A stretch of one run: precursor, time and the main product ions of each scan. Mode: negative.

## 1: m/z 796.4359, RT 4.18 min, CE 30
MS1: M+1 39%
ms2 = [(695.376, 37), (752.383, 39), (796.431, 1000)]

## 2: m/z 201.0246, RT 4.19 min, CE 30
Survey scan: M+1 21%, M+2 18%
ms2 = [(59.014, 1000)]

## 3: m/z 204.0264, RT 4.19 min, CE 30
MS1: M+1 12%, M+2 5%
ms2 = [(59.016, 1000)]

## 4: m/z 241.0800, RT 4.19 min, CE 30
ms2 = [(59.014, 955), (114.969, 1000), (158.961, 196), (162.967, 198)]

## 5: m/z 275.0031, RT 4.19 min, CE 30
ms2 = [(59.016, 316), (61.989, 541), (159.015, 866), (170.930, 180), (172.957, 723), (188.935, 944), (212.064, 1000), (214.908, 604), (214.960, 201), (230.962, 209)]

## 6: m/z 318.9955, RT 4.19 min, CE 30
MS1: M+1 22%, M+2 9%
ms2 = [(59.014, 1000), (176.964, 433), (240.961, 253)]

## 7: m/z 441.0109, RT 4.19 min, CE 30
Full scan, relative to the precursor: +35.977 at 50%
ms2 = [(59.010, 190), (216.999, 1000), (217.016, 1000), (359.006, 234)]

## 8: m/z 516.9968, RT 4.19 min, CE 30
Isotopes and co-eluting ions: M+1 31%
ms2 = [(217.003, 1000), (374.980, 721)]

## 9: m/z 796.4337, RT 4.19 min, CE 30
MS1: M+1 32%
ms2 = [(752.376, 58), (752.415, 281), (796.437, 1000)]

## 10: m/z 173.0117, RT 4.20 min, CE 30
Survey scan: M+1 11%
ms2 = [(136.936, 1000)]

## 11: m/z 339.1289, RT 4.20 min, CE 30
ms2 = [(94.027, 600), (249.996, 587), (260.963, 1000), (280.091, 622)]

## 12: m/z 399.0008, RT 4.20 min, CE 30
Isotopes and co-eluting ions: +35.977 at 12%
ms2 = [(59.013, 609), (159.018, 1000), (310.921, 932)]

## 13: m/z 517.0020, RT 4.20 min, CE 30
ms2 = [(201.026, 113), (216.999, 1000), (374.992, 967)]

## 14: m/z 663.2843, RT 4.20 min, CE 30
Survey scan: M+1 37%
ms2 = [(171.005, 627), (435.271, 1000)]

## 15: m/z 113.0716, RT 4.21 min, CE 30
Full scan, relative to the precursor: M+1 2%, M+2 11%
ms2 = [(68.996, 1000), (95.956, 590)]

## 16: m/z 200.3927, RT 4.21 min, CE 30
ms2 = [(61.989, 1000)]

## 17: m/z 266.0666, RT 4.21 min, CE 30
ms2 = [(96.959, 1000)]

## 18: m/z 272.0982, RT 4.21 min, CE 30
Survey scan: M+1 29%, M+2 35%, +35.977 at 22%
ms2 = [(59.013, 168), (130.089, 1000)]

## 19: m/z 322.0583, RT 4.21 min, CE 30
ms2 = [(61.987, 176), (147.044, 496), (164.070, 1000)]

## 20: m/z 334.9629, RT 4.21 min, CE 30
ms2 = [(61.989, 1000)]

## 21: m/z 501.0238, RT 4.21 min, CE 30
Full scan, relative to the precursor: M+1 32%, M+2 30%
ms2 = [(216.994, 855), (217.008, 467), (359.011, 1000)]

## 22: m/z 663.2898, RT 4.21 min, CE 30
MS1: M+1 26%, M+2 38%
ms2 = [(152.992, 80), (663.296, 1000)]

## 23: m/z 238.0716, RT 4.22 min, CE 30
ms2 = [(61.991, 89), (115.976, 81), (159.958, 1000)]

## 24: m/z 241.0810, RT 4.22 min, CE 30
ms2 = [(59.014, 430), (114.973, 1000), (158.958, 235)]

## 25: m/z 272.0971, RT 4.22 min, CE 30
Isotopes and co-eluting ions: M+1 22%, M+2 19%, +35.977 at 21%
ms2 = [(59.013, 168), (130.090, 1000)]

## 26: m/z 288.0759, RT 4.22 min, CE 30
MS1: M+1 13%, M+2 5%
ms2 = [(61.988, 132), (130.086, 1000), (138.046, 49), (226.046, 189)]

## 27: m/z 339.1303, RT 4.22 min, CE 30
ms2 = [(94.030, 1000)]

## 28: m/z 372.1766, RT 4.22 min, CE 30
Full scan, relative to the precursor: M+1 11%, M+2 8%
ms2 = [(61.989, 512), (184.090, 661), (187.074, 1000)]

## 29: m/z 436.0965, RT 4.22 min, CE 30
ms2 = [(61.990, 96), (265.150, 141), (319.076, 155), (319.086, 356), (346.091, 1000), (373.172, 67)]

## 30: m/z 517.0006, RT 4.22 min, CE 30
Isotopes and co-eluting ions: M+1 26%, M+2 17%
ms2 = [(216.997, 163), (217.005, 951), (374.995, 1000)]

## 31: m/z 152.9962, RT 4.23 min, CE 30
ms2 = [(78.962, 1000)]

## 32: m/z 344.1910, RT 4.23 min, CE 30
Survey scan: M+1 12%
ms2 = [(59.015, 325), (94.028, 55), (183.110, 288), (197.140, 60), (201.023, 141), (202.034, 121), (225.135, 1000)]

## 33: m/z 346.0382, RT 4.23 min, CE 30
ms2 = [(59.011, 240), (61.989, 184), (158.029, 392), (203.019, 1000)]

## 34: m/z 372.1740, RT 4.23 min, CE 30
ms2 = [(61.986, 720), (130.051, 417), (187.069, 1000)]

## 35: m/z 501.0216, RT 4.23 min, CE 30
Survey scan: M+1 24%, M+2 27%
ms2 = [(164.077, 278), (201.032, 539), (216.999, 1000)]

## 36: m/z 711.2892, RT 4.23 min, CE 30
ms2 = [(152.997, 93), (171.003, 118), (483.231, 198), (483.252, 33), (711.282, 1000)]

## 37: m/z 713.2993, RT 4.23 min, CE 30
ms2 = [(152.994, 122), (171.001, 180), (485.259, 217), (686.414, 155), (713.294, 1000)]

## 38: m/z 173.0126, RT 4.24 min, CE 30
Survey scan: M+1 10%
ms2 = [(136.943, 1000)]

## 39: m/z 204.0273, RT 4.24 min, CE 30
ms2 = [(45.993, 80), (59.013, 1000), (60.016, 917)]

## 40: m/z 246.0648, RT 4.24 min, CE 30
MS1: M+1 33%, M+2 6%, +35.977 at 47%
ms2 = [(98.979, 547), (125.990, 309), (147.042, 1000)]

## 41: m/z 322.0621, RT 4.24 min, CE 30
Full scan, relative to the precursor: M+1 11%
ms2 = [(58.996, 41), (61.988, 42), (72.006, 46), (72.973, 138), (82.028, 49), (101.006, 54), (105.007, 221), (147.044, 718), (164.068, 1000), (164.079, 138)]

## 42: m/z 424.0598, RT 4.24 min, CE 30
ms2 = [(211.042, 682), (239.048, 968), (255.025, 1000)]

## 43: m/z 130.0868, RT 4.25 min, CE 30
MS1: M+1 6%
ms2 = [(130.086, 1000)]

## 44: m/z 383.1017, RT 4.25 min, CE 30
ms2 = [(61.988, 1000), (213.121, 618), (301.023, 734)]

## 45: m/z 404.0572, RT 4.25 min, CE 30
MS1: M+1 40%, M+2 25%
ms2 = [(59.013, 253), (157.062, 516), (213.101, 361), (225.106, 124), (272.957, 136), (288.068, 699), (300.953, 1000), (322.061, 296)]

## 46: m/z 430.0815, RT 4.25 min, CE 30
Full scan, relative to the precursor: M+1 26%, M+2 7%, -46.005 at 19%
ms2 = [(59.014, 271), (130.087, 302), (217.000, 607), (272.101, 875), (288.077, 1000), (310.142, 104)]

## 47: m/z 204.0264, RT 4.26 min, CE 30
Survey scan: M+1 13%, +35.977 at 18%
ms2 = [(59.016, 1000), (60.019, 149), (61.990, 380), (130.089, 220)]

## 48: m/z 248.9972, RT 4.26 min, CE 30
ms2 = [(248.979, 1000)]

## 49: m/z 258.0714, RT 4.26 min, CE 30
ms2 = [(59.012, 1000), (128.026, 884)]

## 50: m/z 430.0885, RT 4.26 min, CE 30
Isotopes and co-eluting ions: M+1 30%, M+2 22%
ms2 = [(130.090, 249), (272.095, 576), (288.073, 1000)]

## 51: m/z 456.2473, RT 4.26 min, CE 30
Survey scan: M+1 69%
ms2 = [(61.994, 450), (116.073, 1000), (129.070, 973), (209.088, 826), (399.235, 571)]

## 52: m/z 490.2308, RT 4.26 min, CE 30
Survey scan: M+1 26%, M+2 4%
ms2 = [(59.011, 75), (127.052, 61), (150.025, 67), (187.049, 164), (241.118, 51), (446.207, 1000), (446.246, 92)]

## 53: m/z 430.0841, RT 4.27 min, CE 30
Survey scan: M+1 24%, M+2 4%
ms2 = [(130.085, 310), (217.005, 406), (239.055, 88), (272.089, 93), (272.104, 152), (288.073, 1000), (288.118, 72)]

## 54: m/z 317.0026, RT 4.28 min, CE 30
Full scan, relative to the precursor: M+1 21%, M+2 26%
ms2 = [(59.014, 411), (115.023, 298), (116.928, 172), (159.012, 1000), (175.029, 52), (194.905, 83), (212.018, 115), (212.939, 58), (217.001, 555)]

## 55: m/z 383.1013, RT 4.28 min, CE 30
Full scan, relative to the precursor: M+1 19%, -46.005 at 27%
ms2 = [(201.023, 1000)]

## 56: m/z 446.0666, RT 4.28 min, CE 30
ms2 = [(61.987, 43), (130.086, 134), (216.996, 112), (217.013, 61), (265.152, 67), (288.075, 1000), (416.241, 113), (446.062, 117)]

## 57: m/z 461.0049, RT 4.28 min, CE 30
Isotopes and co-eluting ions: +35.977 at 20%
ms2 = [(200.104, 768), (216.998, 1000), (303.035, 945), (318.996, 970)]

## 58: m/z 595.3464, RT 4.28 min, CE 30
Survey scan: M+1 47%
ms2 = [(284.161, 23), (412.240, 74), (412.258, 46), (595.339, 1000)]

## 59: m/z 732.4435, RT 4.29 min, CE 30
ms2 = [(130.084, 1000)]

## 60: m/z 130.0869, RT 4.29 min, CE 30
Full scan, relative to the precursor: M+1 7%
ms2 = [(130.089, 1000)]

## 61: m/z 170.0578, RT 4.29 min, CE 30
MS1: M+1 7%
ms2 = [(41.999, 1000), (56.052, 171)]

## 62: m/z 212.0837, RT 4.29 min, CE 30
ms2 = [(124.014, 279), (130.087, 1000)]

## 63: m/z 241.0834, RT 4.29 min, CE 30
ms2 = [(59.015, 896), (114.967, 500), (115.020, 1000), (158.963, 294)]

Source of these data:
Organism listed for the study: Galaxea fascicularis, Clavularia inflata
MS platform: ABI Sciex 6600 TripleTOF
Sample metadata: treatment: control (27 °C); material: whole coral holobiont; method: HILIC, negative mode; time: 72 h; chromatography: HILIC; ACQUITY UPLC BEH Amide (100 x 2.1mm,1.7um)
Title: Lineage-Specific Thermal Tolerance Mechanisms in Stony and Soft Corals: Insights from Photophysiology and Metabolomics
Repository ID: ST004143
